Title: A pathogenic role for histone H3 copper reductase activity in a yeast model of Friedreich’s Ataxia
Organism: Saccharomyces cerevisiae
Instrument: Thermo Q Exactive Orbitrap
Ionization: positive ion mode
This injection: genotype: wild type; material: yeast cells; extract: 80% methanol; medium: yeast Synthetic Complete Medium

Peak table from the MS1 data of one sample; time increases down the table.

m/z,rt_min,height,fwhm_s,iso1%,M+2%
120.9724,20.72,3.1e4,293,-,-
198.0170,20.72,2.1e4,310,-,-
124.0414,20.72,1.2e4,345,-,-
424.1853,20.72,1.1e4,151,-,-
197.0168,20.78,7.8e4,293,-,-
296.9258,20.78,1.7e4,272,-,-
115.9643,20.78,1.6e4,293,-,-
212.1309,20.89,7.9e4,23,-,-
250.9940,20.89,2.3e4,238,-,-
157.9885,20.89,2.2e4,265,-,-
247.9826,20.89,1.7e4,245,-,-
198.9618,20.89,1.2e4,262,-,-
212.1756,20.94,7.9e4,60,-,-
125.0379,21.05,1.6e4,363,-,-
260.9974,21.05,1.5e4,215,-,-
180.0028,21.05,1.2e4,225,-,-
212.0725,21.11,3.0e4,74,-,-
166.0643,21.22,2.6e4,366,-,-
162.9289,21.27,2.1e4,293,-,-
120.0238,21.27,1.6e4,317,-,-
274.9437,21.27,1.2e4,218,-,-
212.1255,21.33,6.1e4,26,-,-
212.0751,21.33,3.5e4,46,-,-
212.1175,21.33,2.8e4,50,-,-
218.9481,21.33,1.7e4,286,-,-
196.9668,21.33,1.4e4,255,-,-
118.0864,21.38,2.3e5,17,-,-
203.9558,21.44,2.1e4,293,-,-
212.1205,21.44,1.9e4,77,-,-
257.1526,21.50,4.4e4,54,-,-
212.1359,21.50,4.0e4,27,-,-
157.0284,21.50,2.9e4,345,-,-
162.0452,21.50,1.3e4,245,-,-
212.0589,21.55,7.4e4,17,-,-
212.0477,21.55,2.2e4,53,-,-
212.0080,21.55,1.5e4,30,-,-
273.9596,21.60,4.0e4,275,-,-
294.0557,21.60,1.4e4,290,-,-
271.0901,21.66,1.9e4,228,-,-
163.0328,21.71,2.3e4,306,-,-
212.0536,21.78,5.5e4,24,-,-
137.9838,21.78,5.3e4,293,-,-
297.9597,21.78,1.8e4,288,-,-
199.9957,21.83,2.2e4,262,-,-
121.0190,21.83,2.1e4,211,-,-
143.0484,21.88,1.2e4,348,-,-
195.9826,22.00,3.2e4,275,-,-
212.1154,22.00,3.1e4,64,-,-
199.0148,22.00,2.8e4,302,-,-
123.0405,22.05,1.1e5,373,-,-
198.0010,22.05,3.1e4,290,-,-
269.0041,22.05,1.7e4,194,-,-
199.9799,22.05,1.1e4,228,-,-
274.9933,22.11,2.0e4,268,-,-
215.9734,22.11,2.0e4,252,-,-
179.0104,22.11,1.2e4,297,-,-
97.9917,22.17,4.0e4,341,-,-
173.0169,22.17,3.0e4,245,-,-
163.0293,22.17,1.7e4,269,-,-
140.9971,22.28,1.3e4,297,-,-
212.1785,22.33,7.2e4,64,-,-
174.0009,22.33,3.1e4,245,-,-
251.9778,22.33,1.9e4,259,-,-
142.0055,22.33,1.9e4,239,-,-
139.0293,22.33,1.6e4,178,-,-
178.9686,22.33,1.2e4,242,-,-
223.0503,22.33,1.1e4,332,-,-
119.0398,22.39,1.3e5,80,-,-
197.0088,22.39,1.6e4,248,-,-
95.0400,22.39,1.3e4,225,-,-
233.9676,22.39,1.3e4,255,-,-
182.0236,22.50,5.5e4,306,-,-
212.0161,22.50,3.2e4,23,-,-
96.9577,22.50,1.4e4,269,-,-
174.0134,22.50,1.1e4,218,-,-
141.0508,22.62,7.5e4,352,-,-
166.0461,22.62,6.0e4,310,-,-
291.0682,22.78,5.0e4,224,-,-
122.0064,22.78,4.9e4,303,-,-
275.0907,22.78,4.8e4,252,-,-
274.0567,22.78,4.5e4,214,-,-
290.0344,22.78,4.1e4,218,-,-
202.9216,22.78,2.6e4,248,-,-
186.9441,22.78,2.2e4,296,-,-
136.9498,22.78,1.8e4,238,-,-
212.0135,22.84,1.1e5,26,-,-
128.9536,22.84,8.0e4,306,-,-
841.7004,22.84,5.6e4,13,-,-
212.0539,22.84,5.0e4,26,-,-
400.2438,22.89,8.6e5,16,21,3
432.2376,22.89,6.5e5,16,27,5
348.3104,22.89,4.3e5,13,21,-
415.2110,22.89,3.2e5,16,26,-
297.1594,22.89,2.2e5,16,19,-
405.1992,22.89,2.1e5,16,23,-
212.1055,22.89,1.3e5,392,-,-
293.2219,22.89,1.3e5,13,-,-
212.0602,22.89,1.2e5,29,-,-
353.2067,22.89,1.1e5,16,32,-
384.2206,22.89,1.1e5,16,-,-
370.2333,22.89,9.5e4,16,-,-
328.2015,22.89,9.3e4,16,-,-
406.2219,22.89,9.0e4,16,-,-
288.2529,22.89,8.8e4,16,-,-
215.0941,22.89,8.2e4,26,-,-
256.0588,22.89,8.1e4,36,-,-
327.0078,22.89,7.8e4,19,-,-
330.2171,22.89,7.8e4,13,-,-
369.2399,22.89,7.5e4,13,-,-
290.2687,22.89,7.1e4,13,-,-
304.2479,22.89,7.0e4,16,-,-
423.2486,22.89,7.0e4,16,-,-
841.9510,22.89,5.9e4,16,-,-
331.2010,22.89,5.8e4,19,-,-
173.1285,22.89,5.6e4,100,-,-
286.2011,22.89,5.3e4,16,-,-
199.1691,22.89,5.3e4,16,-,-
428.2748,22.89,5.0e4,16,-,-
258.2060,22.89,4.9e4,10,-,-
841.7851,22.89,4.9e4,13,-,-
339.2638,22.89,4.8e4,10,-,-
342.2172,22.89,4.8e4,13,-,-
841.8674,22.89,4.8e4,13,-,-
161.0960,22.89,4.1e4,13,-,-
212.1174,22.89,3.9e4,33,-,-
313.1898,22.89,3.8e4,13,-,-
421.1731,22.89,3.4e4,39,-,-
275.1751,22.89,3.4e4,13,-,-
394.3523,22.89,3.2e4,10,-,-
421.2333,22.89,2.8e4,23,-,-
366.2100,22.89,2.6e4,16,-,-
166.9749,22.89,2.4e4,29,-,-
335.1573,22.89,2.4e4,23,-,-
201.1595,22.89,2.3e4,23,-,-
331.0018,22.89,2.3e4,19,-,-
195.1221,22.89,1.7e4,56,-,-
346.9814,22.89,1.5e4,247,-,-
450.0105,22.89,1.4e4,46,-,-
381.2970,22.95,1.5e6,13,22,-
353.2658,22.95,9.5e5,13,18,-
313.1430,22.95,8.9e5,16,20,-
376.3417,22.95,8.9e5,13,20,-
228.1957,22.95,4.1e5,16,14,-
278.2112,22.95,3.7e5,13,18,-
279.1588,22.95,3.6e5,13,16,-
359.3151,22.95,2.8e5,13,21,-
250.1800,22.95,2.5e5,16,16,-
149.0233,22.95,2.3e5,13,-,-
295.2377,22.95,2.1e5,13,-,-
331.2838,22.95,1.9e5,13,-,-
258.2425,22.95,1.5e5,13,-,-
117.0701,22.95,1.4e5,16,-,-
397.2711,22.95,1.3e5,16,24,-
212.1277,22.95,1.3e5,23,-,-
272.2582,22.95,1.2e5,16,-,-
226.1799,22.95,1.2e5,16,-,-
330.1696,22.95,1.0e5,16,-,-
224.2008,22.95,1.0e5,13,-,-
222.1489,22.95,9.4e4,13,-,-
711.5737,22.95,8.9e4,13,-,-
230.1175,22.95,8.8e4,16,-,-
244.1904,22.95,8.7e4,16,-,-
205.0859,22.95,8.4e4,13,-,-
329.0048,22.95,8.2e4,16,-,-
300.2893,22.95,7.9e4,23,-,-
261.1594,22.95,7.8e4,16,-,-
223.0963,22.95,7.5e4,16,-,-
244.2268,22.95,7.2e4,13,-,-
190.0498,22.95,7.0e4,16,-,-
286.2738,22.95,6.1e4,13,-,-
198.1854,22.95,6.0e4,13,-,-
332.2791,22.95,5.9e4,13,-,-
315.2526,22.95,5.9e4,13,-,-
166.0862,22.95,5.7e4,26,-,-
212.1382,22.95,5.7e4,26,-,-
344.3155,22.95,5.4e4,13,-,-
216.1958,22.95,5.3e4,13,-,-
212.1086,22.95,5.3e4,43,-,-
214.1800,22.95,5.1e4,16,-,-
212.0752,22.95,5.1e4,26,-,-
267.2063,22.95,4.8e4,13,-,-
177.0547,22.95,4.7e4,16,-,-
341.3043,22.95,4.6e4,13,-,-
460.2689,22.95,4.0e4,13,-,-
200.1645,22.95,3.9e4,16,-,-
246.1961,22.95,3.8e4,13,-,-
243.1492,22.95,3.8e4,16,-,-
592.3855,22.95,3.7e4,16,-,-
314.3049,22.95,3.7e4,13,-,-
663.4530,22.95,3.7e4,19,-,-
230.2110,22.95,3.5e4,13,-,-
209.1535,22.95,3.5e4,13,-,-
284.1965,22.95,3.4e4,148,-,-
186.1853,22.95,3.4e4,13,-,-
212.0334,22.95,3.2e4,26,-,-
212.0784,22.95,3.2e4,33,-,-
316.2841,22.95,3.1e4,13,-,-
310.2008,22.95,3.1e4,13,-,-
208.1695,22.95,2.9e4,13,-,-
186.1488,22.95,2.4e4,29,-,-
